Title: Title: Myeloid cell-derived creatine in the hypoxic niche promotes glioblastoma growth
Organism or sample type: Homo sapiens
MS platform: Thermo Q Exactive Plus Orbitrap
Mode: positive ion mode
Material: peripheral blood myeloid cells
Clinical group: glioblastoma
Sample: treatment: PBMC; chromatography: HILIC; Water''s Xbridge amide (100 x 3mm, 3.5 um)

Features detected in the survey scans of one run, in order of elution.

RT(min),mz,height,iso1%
8.26,94.065,3.8e4,-
8.26,282.026,3.3e4,-
8.26,106.971,2.5e4,-
8.30,182.032,2.1e5,-
8.30,258.170,6.9e4,-
8.30,262.982,6.3e4,-
8.30,273.121,4.0e4,-
8.30,183.024,2.8e4,-
8.30,256.974,2.7e4,-
8.30,218.860,2.7e4,-
8.30,158.922,2.4e4,-
8.30,215.932,2.3e4,-
8.30,115.063,1.8e4,-
8.30,121.069,1.3e4,-
8.30,80.954,1.2e4,-
8.33,182.081,3.3e5,-
8.33,214.191,1.0e5,-
8.33,223.009,2.9e4,-
8.33,168.862,2.4e4,-
8.33,360.958,2.4e4,-
8.33,67.029,2.1e4,-
8.33,226.820,2.0e4,-
8.33,196.118,2.0e4,-
8.33,262.977,1.6e4,-
8.36,138.055,2.1e5,-
8.36,144.927,2.0e5,-
8.36,134.117,1.2e5,-
8.36,146.171,4.8e4,-
8.36,162.899,4.3e4,-
8.36,136.076,4.0e4,-
8.36,83.064,3.6e4,-
8.36,60.057,3.3e4,-
8.36,182.025,2.4e4,-
8.36,133.032,1.4e4,-
8.40,158.996,2.6e4,-
8.40,252.857,1.6e4,-
8.43,104.992,2.5e5,-
8.43,83.063,7.3e4,-
8.43,165.102,2.9e4,-
8.46,226.105,3.9e5,-
8.46,85.028,6.1e4,-
8.46,167.081,3.6e4,-
8.46,284.170,3.3e4,-
8.46,153.066,3.1e4,-
8.46,447.346,2.8e4,-
8.46,111.092,2.6e4,-
8.50,140.002,2.0e5,-
8.50,211.012,1.3e5,-
8.50,332.956,1.2e5,-
8.50,344.228,9.8e4,-
8.50,364.904,8.3e4,-
8.50,189.179,6.9e4,-
8.50,286.998,5.4e4,-
8.50,242.284,4.9e4,-
8.50,281.999,4.6e4,-
8.50,109.076,4.2e4,-
8.50,62.060,4.2e4,-
8.50,350.927,3.4e4,-
8.50,106.051,3.0e4,-
8.50,181.097,3.0e4,-
8.53,126.026,2.9e5,12
8.53,310.974,2.6e5,-
8.53,246.022,2.3e5,-
8.53,169.986,2.3e5,-
8.53,108.011,2.1e5,-
8.53,159.113,2.0e5,-
8.53,326.948,1.7e5,-
8.53,330.010,1.6e5,-
8.53,242.053,1.4e5,-
8.53,126.028,1.4e5,-
8.53,273.018,1.3e5,-
8.53,246.231,1.3e5,-
8.53,205.121,1.3e5,-
8.53,287.048,1.2e5,-
8.53,457.971,1.1e5,-
8.53,295.000,1.1e5,-
8.53,169.133,1.0e5,-
8.53,61.029,9.7e4,-
8.53,170.129,8.3e4,-
8.53,187.126,7.8e4,-
8.53,159.168,6.5e4,-
8.53,126.005,6.4e4,-
8.53,187.958,6.3e4,-
8.53,150.000,5.7e4,-
8.53,326.939,5.7e4,-
8.53,419.315,5.5e4,-
8.53,201.026,5.5e4,-
8.53,134.081,5.2e4,-
8.53,406.889,4.8e4,-
8.53,598.957,4.8e4,-
8.53,125.984,4.7e4,-
8.53,240.144,4.5e4,-
8.53,216.171,4.3e4,-
8.53,89.070,4.2e4,-
8.53,153.102,4.2e4,-
8.53,100.087,4.0e4,-
8.53,151.086,3.8e4,-
8.53,230.044,3.8e4,-
8.53,172.119,3.7e4,-
8.53,152.071,3.6e4,-
